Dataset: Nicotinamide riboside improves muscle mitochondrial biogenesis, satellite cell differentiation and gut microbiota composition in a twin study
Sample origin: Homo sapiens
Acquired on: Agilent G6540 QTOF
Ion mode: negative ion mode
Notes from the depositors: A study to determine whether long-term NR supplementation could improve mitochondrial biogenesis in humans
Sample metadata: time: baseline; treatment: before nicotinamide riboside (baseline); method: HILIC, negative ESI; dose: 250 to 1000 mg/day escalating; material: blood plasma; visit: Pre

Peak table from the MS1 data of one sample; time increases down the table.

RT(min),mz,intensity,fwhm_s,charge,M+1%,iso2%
10.99,242.990,8.4e2,12,-,-,-
10.99,741.003,8.3e2,21,-,-,-
10.99,712.998,8.2e2,9,-,-,-
10.99,508.990,7.8e2,4,-,-,-
11.00,536.997,9.9e2,12,-,-,-
11.00,462.999,9.8e2,3,-,-,-
11.00,907.008,9.6e2,6,-,-,-
11.00,398.996,8.9e2,10,-,-,-
11.00,701.002,8.4e2,6,-,-,-
11.01,424.993,1.2e3,22,-,-,-
11.01,328.990,1.1e3,7,-,-,-
11.01,524.998,1.0e3,15,-,-,-
11.01,651.006,1.0e3,10,-,-,-
11.01,320.994,9.9e2,12,-,-,-
11.01,488.993,9.6e2,8,-,-,-
11.01,867.002,8.6e2,29,-,-,-
11.01,762.997,7.7e2,7,-,-,-
11.02,414.995,1.1e3,22,-,-,-
11.02,618.998,1.1e3,18,-,-,-
11.02,478.994,1.0e3,20,-,-,-
11.02,484.995,1.0e3,20,-,-,-
11.02,688.997,9.8e2,12,-,-,-
11.02,629.005,9.2e2,5,-,-,-
11.02,640.999,9.1e2,12,-,-,-
11.02,789.003,8.8e2,24,-,-,-
11.03,574.998,1.1e3,23,-,-,-
11.03,568.998,1.0e3,18,-,-,-
11.03,366.998,9.9e2,12,-,-,-
11.03,681.007,9.8e2,4,-,-,-
11.03,583.003,9.0e2,9,-,-,-
11.03,725.004,8.5e2,7,-,-,-
11.03,785.005,8.1e2,27,-,-,-
11.04,500.993,1.1e3,15,-,-,-
11.04,538.996,1.1e3,15,-,-,-
11.04,428.993,1.1e3,14,-,-,-
11.04,589.002,1.1e3,16,-,-,-
11.04,360.989,9.1e2,7,-,-,-
11.04,576.997,8.9e2,15,-,-,-
11.04,815.004,8.8e2,15,-,-,-
11.04,791.005,8.6e2,24,-,-,-
11.04,881.005,8.1e2,50,-,-,-
11.04,764.996,7.8e2,3,-,-,-
11.05,340.995,1.2e3,7,-,-,-
11.05,338.996,1.1e3,18,-,-,-
11.05,496.996,1.1e3,26,-,-,-
11.05,585.005,1.0e3,10,-,-,-
11.05,558.995,9.0e2,20,-,-,-
11.05,749.002,8.8e2,6,-,-,-
11.05,192.991,8.3e2,13,-,-,-
11.06,616.995,1.2e3,11,-,-,-
11.06,336.993,1.2e3,18,-,-,-
11.06,793.008,1.1e3,20,-,-,-
11.06,877.013,9.2e2,10,-,-,-
11.06,352.991,9.0e2,7,-,-,-
11.07,415.001,1.2e3,13,-,-,-
11.07,648.997,1.2e3,17,-,-,-
11.07,544.994,1.2e3,22,-,-,-
11.07,426.994,1.0e3,6,-,-,-
11.07,606.998,9.0e2,20,-,-,-
11.07,710.999,9.0e2,17,-,-,-
11.07,891.003,8.4e2,17,-,-,-
11.08,330.991,1.2e3,21,-,-,-
11.08,592.995,9.9e2,23,-,-,-
11.08,734.993,9.3e2,7,-,-,-
11.08,234.985,8.8e2,12,-,-,-
11.08,787.003,8.4e2,17,-,-,-
11.09,280.986,1.2e3,15,-,-,-
11.09,322.994,1.2e3,20,-,-,-
11.09,613.000,1.2e3,12,-,-,-
11.09,508.996,1.2e3,13,-,-,-
11.09,380.993,1.1e3,21,-,-,-
11.09,516.997,1.1e3,18,-,-,-
11.09,584.996,1.0e3,17,-,-,-
11.09,378.993,1.0e3,15,-,-,-
11.09,751.008,9.8e2,15,-,-,-
11.09,259.000,9.4e2,14,-,-,-
11.09,722.995,8.5e2,13,-,-,-
11.09,669.008,8.4e2,7,-,-,-
11.10,330.987,1.2e3,9,-,-,-
11.10,428.999,1.2e3,4,-,-,-
11.10,581.002,1.1e3,9,-,-,-
11.10,663.004,1.0e3,31,-,-,-
11.10,399.002,1.0e3,7,-,-,-
11.10,809.009,8.2e2,5,-,-,-
11.11,569.004,1.1e3,6,-,-,-
11.11,765.007,1.0e3,9,-,-,-
11.11,247.000,1.0e3,13,-,-,-
11.11,638.999,9.7e2,19,-,-,-
11.11,624.998,9.7e2,17,-,-,-
11.11,819.003,8.2e2,23,-,-,-
11.12,334.993,1.2e3,29,-,-,-
11.12,348.993,1.1e3,26,-,-,-
11.12,460.997,1.1e3,20,-,-,-
11.12,779.012,9.7e2,8,-,-,-
11.12,745.001,9.7e2,22,-,-,-
11.12,715.000,9.5e2,15,-,-,-
11.12,759.006,9.2e2,20,-,-,-
11.12,803.005,8.5e2,36,-,-,-
11.12,995.014,8.5e2,7,-,-,-
11.13,432.993,1.1e3,9,-,-,-
11.13,500.998,1.1e3,7,-,-,-
11.13,320.999,9.3e2,14,-,-,-
11.13,965.014,8.3e2,7,-,-,-
11.13,913.005,8.3e2,28,-,-,-
11.14,687.003,1.2e3,21,-,-,-
11.14,718.999,1.0e3,17,-,-,-
11.14,442.990,9.4e2,6,-,-,-
11.14,910.997,9.2e2,7,-,-,-
11.14,843.006,8.9e2,27,-,-,-
11.14,829.002,8.0e2,26,-,-,-
11.14,887.006,7.9e2,32,-,-,-
11.14,907.000,7.9e2,7,-,-,-
11.15,467.000,1.2e3,17,-,-,-
11.15,396.994,1.2e3,26,-,-,-
11.15,729.002,1.1e3,19,-,-,-
11.15,636.997,1.1e3,16,-,-,-
11.15,598.996,1.1e3,46,-,-,-
11.15,564.999,1.1e3,23,-,-,-
11.15,833.007,1.0e3,20,-,-,-
11.15,607.003,9.7e2,9,-,-,-
11.15,797.001,8.8e2,28,-,-,-
11.15,817.003,8.3e2,37,-,-,-
11.15,823.003,8.3e2,35,-,-,-
11.15,736.995,8.2e2,10,-,-,-
11.15,897.007,8.1e2,18,-,-,-
11.16,721.003,1.2e3,26,-,-,-
11.16,562.992,9.6e2,6,-,-,-
11.16,622.996,9.5e2,8,-,-,-
11.16,298.997,9.3e2,21,-,-,-
11.16,280.988,8.8e2,5,-,-,-
11.16,893.013,7.9e2,9,-,-,-
11.17,482.998,1.2e3,27,-,-,-
11.17,675.002,9.4e2,20,-,-,-
11.17,895.004,8.8e2,31,-,-,-
11.17,779.002,8.7e2,11,-,-,-
11.17,743.000,8.3e2,16,-,-,-
11.17,877.000,7.7e2,12,-,-,-
11.18,679.001,1.2e3,49,-,-,-
11.18,696.996,1.1e3,12,-,-,-
11.18,552.997,1.1e3,28,-,-,-
11.18,546.995,1.0e3,24,-,-,-
11.18,620.997,1.0e3,48,-,-,-
11.18,788.996,9.2e2,6,-,-,-
11.18,853.006,9.2e2,35,-,-,-
11.18,855.004,8.3e2,17,-,-,-
11.19,631.002,1.2e3,47,-,-,-
11.19,640.996,1.2e3,9,-,-,-
11.19,428.991,1.1e3,5,-,-,-
11.19,338.993,1.1e3,4,-,-,-
11.19,486.994,1.1e3,9,-,-,-
11.19,360.995,1.1e3,26,-,-,-
11.19,362.994,1.0e3,10,-,-,-
11.19,664.994,1.0e3,7,-,-,-
11.19,574.995,1.0e3,12,-,-,-
11.19,644.994,9.9e2,17,-,-,-
11.19,498.994,9.9e2,7,-,-,-
11.19,380.987,9.9e2,6,-,-,-
11.19,685.003,9.3e2,30,-,-,-
11.19,702.996,9.1e2,21,-,-,-
11.19,831.003,8.8e2,17,-,-,-
11.19,851.007,8.7e2,17,-,-,-
11.19,935.010,8.5e2,24,-,-,-
11.19,949.006,8.5e2,38,-,-,-
11.20,534.996,1.2e3,20,-,-,-
11.20,580.993,1.2e3,10,-,-,-
11.20,402.994,1.1e3,6,-,-,-
11.20,466.994,1.1e3,28,-,-,-
11.20,741.008,1.0e3,12,-,-,-
11.20,841.004,1.0e3,23,-,-,-
11.20,794.990,9.6e2,7,-,-,-
11.20,223.000,8.6e2,12,-,-,-
11.20,192.990,8.1e2,18,-,-,-
11.20,281.003,8.1e2,4,-,-,-
11.21,354.994,1.2e3,17,-,-,-
11.21,484.997,1.1e3,7,-,-,-
11.21,761.002,1.1e3,17,-,-,-
11.21,765.001,9.9e2,22,1,52,-
11.21,240.993,9.9e2,4,-,-,-
11.21,398.995,9.9e2,10,-,-,-
11.21,242.988,9.0e2,9,-,-,-
11.21,560.995,8.6e2,5,-,-,-
11.21,274.987,8.1e2,8,-,-,-
11.22,587.001,1.2e3,34,-,-,-
11.22,741.004,1.0e3,33,-,-,-
11.22,905.009,8.8e2,31,-,-,-
11.22,915.005,8.3e2,29,-,-,-
11.22,288.998,8.3e2,10,-,-,-
11.22,616.995,8.1e2,7,-,-,-
11.23,536.994,1.1e3,8,-,-,-
11.23,655.002,1.1e3,10,-,-,-
11.23,747.004,1.0e3,47,-,-,-
11.23,825.005,9.9e2,23,-,-,-
11.23,953.009,8.8e2,29,-,-,-
11.23,113.989,8.8e2,44,-,-,-
11.23,815.008,8.6e2,10,-,-,-
11.23,835.004,7.8e2,7,-,-,-
11.24,424.993,1.2e3,37,-,-,-
11.24,602.998,1.2e3,22,-,-,-
11.24,557.003,1.1e3,6,-,-,-
11.24,713.002,1.0e3,36,-,-,-
